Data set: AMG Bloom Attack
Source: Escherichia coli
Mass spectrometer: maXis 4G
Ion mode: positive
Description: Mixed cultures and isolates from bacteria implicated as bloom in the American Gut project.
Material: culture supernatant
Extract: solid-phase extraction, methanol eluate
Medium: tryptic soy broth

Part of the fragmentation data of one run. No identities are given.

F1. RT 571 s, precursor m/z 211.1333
86.0547 4
86.0909 33
87.0891 4
98.0543 16
124.1180 4
126.0726 4
127.0774 5
150.0539 5
153.1456 4
154.0627 7
156.1502 5
164.0784 4
168.1296 5
170.1805 5
170.2012 4
179.0992 4
183.1436 7
211.1324 100

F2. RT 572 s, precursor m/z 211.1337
84.0403 3
84.0765 4
86.0906 15
95.0446 4
98.0521 10
104.0399 3
109.0717 5
114.0803 3
123.0699 3
135.0843 4
135.0992 4
137.0496 3
141.1178 2
153.0536 3
154.0641 6
171.1457 3
183.1393 5
211.1348 100

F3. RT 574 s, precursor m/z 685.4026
123.0868 1
251.0384 1
278.1330 1
299.1005 1
310.2963 1
355.0581 1
376.3291 1
436.4790 1
439.1845 1
440.1996 2
473.1907 1
574.2159 1
609.3209 1
656.3591 1
664.4219 1
665.4224 1
665.4560 2
685.4028 100

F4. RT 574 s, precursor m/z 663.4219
147.1071 11
233.0237 10
251.0338 20
327.0616 21
328.0632 16
383.1279 27
384.1276 8
439.1836 59
440.1886 16
495.2453 28
496.2445 10
497.2365 8
551.3005 49
552.2963 9
607.3654 69
608.3646 40
661.4036 9
663.4203 100

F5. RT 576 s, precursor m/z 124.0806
83.0546 7
83.0987 2
106.0667 2
107.0578 3
124.0809 100

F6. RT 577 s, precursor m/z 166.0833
79.0479 9
83.0539 15
84.0406 10
84.0770 12
95.0566 20
97.0714 14
103.0494 26
120.0342 10
120.0749 100
121.0677 18
122.0878 11
123.0817 13
124.0790 43
125.0664 15
131.0594 10
139.1181 38
140.1202 10
149.0510 10

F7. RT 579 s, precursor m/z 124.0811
84.0417 2
106.0655 2
107.0559 2
108.0365 2
122.0194 1
124.0812 100

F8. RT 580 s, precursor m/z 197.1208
84.0367 4
84.0788 4
98.0566 5
124.1084 8
137.1038 5
141.1311 4
142.1353 3
154.0602 10
156.1051 4
167.0559 2
169.1231 8
169.1766 5
181.0844 4
197.1208 100

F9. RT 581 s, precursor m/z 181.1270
84.0755 10
97.0523 12
127.1185 10
131.0564 10
138.0574 15
139.0571 14
139.0931 11
143.9533 10
153.1292 30
155.1147 11
162.1165 8
181.1264 100

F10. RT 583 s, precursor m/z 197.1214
96.0776 10
98.0557 19
120.0754 12
124.1012 8
139.1482 6
141.1410 6
143.0983 9
147.1048 9
154.0656 12
154.1547 5
168.1085 7
169.1231 6
178.1127 10
181.0948 7
197.1240 100

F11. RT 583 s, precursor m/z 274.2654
88.0705 92
102.0780 66
111.0711 55
132.0768 55
147.0390 55
169.0804 76
205.0126 50
205.1047 100
256.2605 95
257.1426 76
257.2582 34
257.3224 66

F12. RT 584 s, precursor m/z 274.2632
88.0734 23
106.0787 9
107.0896 10
118.0595 7
129.0988 13
203.0675 5
208.1218 5
215.1211 8
231.1404 7
259.1488 8
260.1418 8
274.2612 100

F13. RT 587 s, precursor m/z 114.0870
96.0763 13
114.0853 100

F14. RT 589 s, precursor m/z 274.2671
86.0914 5
102.0881 5
106.0798 6
110.0677 5
112.0656 8
120.0753 7
144.0734 5
175.0740 12
175.0914 7
244.0976 6
245.9131 7
256.2541 3
259.1469 5
274.2684 100

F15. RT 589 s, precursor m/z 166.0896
95.0541 7
103.0624 8
106.8924 5
110.0530 9
112.1074 12
120.0761 100
121.0773 10
122.0835 20
124.0820 67
125.0695 13
131.0455 13
140.1259 7
148.0769 12

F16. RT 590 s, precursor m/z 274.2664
88.0710 13
89.0729 8
102.0892 6
106.0788 12
107.9663 4
112.0337 7
219.1098 6
256.2543 11
274.2636 100

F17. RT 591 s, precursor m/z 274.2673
109.0718 14
149.0864 8
175.0688 8
231.0809 6
248.0973 7
256.2527 6
259.1294 7
274.2658 100

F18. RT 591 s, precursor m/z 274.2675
80.0440 6
88.0657 8
106.0806 6
120.0807 9
175.0720 5
207.1230 5
213.2335 4
215.1326 8
238.0658 4
240.1272 6
257.2589 6
274.2673 100

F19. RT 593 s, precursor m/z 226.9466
90.9736 100
96.0044 6
114.9511 6
117.1326 8
118.9641 7
131.0813 7
153.9906 8
158.9600 24
161.9668 36
180.1501 8
182.0543 12
184.2093 13
184.9798 5
201.1199 13
209.1026 8
211.1230 19

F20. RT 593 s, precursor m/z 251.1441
82.9404 6
83.0598 11
105.0371 6
110.0643 25
111.0694 6
112.9587 6
123.1131 9
132.0894 5
135.1034 7
152.1196 8
164.0623 9
167.0593 9
178.1324 18
194.1312 5
205.1406 7
223.1418 12
251.1420 100

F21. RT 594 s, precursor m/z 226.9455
83.0856 5
90.9730 100
91.9757 6
111.1134 5
117.9749 5
125.1294 7
132.9338 7
147.0883 4
153.0458 6
161.9603 5
163.9616 8
173.1016 4
179.9798 5
184.2006 27
184.9823 7
195.0916 7
208.1319 4
211.1207 19

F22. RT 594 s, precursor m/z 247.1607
107.0560 14
120.0702 6
122.0938 6
124.0825 100
136.0525 10
144.0757 8
148.0820 8
181.9652 10
189.1259 5
247.1639 7

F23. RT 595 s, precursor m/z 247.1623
103.1106 4
107.0556 10
123.8753 5
124.0844 100
125.0805 6
126.1111 5
127.0493 5
137.0619 5
148.0816 5
149.0593 6
206.1375 12
247.1614 27

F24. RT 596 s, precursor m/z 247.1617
80.9445 5
91.0485 5
107.9639 4
123.0901 4
124.0569 7
124.0838 100
125.0900 7
148.0947 5
167.0308 8
185.0687 4
195.1511 6
201.1101 4
206.1326 11
247.1655 3

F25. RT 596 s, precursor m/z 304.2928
83.0080 3
91.0473 26
143.9556 6
148.1096 4
184.9784 7
194.0837 4
201.0668 3
212.2312 9
215.9414 3
245.2010 6
274.1506 4
302.1988 5
302.2938 21
304.2959 100

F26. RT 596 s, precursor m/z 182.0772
97.0989 8
138.0604 6
139.0806 5
140.0685 27
147.0909 9
153.1322 21
162.9940 14
163.0402 12
164.0666 21
165.0977 10
182.0771 100

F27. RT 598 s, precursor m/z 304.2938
91.0510 21
174.0393 4
177.0103 3
204.0331 3
212.2312 19
253.1063 6
262.9599 5
302.1571 3
302.3005 12
304.2955 100

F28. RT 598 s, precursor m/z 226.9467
90.9726 100
123.0801 5
128.1331 4
154.0636 4
158.9593 14
159.9607 5
167.0704 6
171.0704 6
184.2018 5
184.9836 4
185.0856 4
185.2091 3
199.1752 6
225.0931 5

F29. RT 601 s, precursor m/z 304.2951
83.0598 1
86.0924 2
90.9772 2
91.0521 28
92.0501 1
96.9360 2
136.0738 1
192.1366 2
212.2339 21
212.8086 1
213.2327 2
221.0854 3
229.0802 2
237.9765 1
240.1355 2
302.2272 2
302.3054 8
304.2949 100

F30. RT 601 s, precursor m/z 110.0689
74.9345 3
78.9981 11
79.9918 4
88.0011 31
89.0001 7
91.0061 5
95.0594 4
96.0139 4
97.0063 100
99.0081 5
100.0100 6
102.9465 4
106.0107 49
107.0087 21
110.0694 15
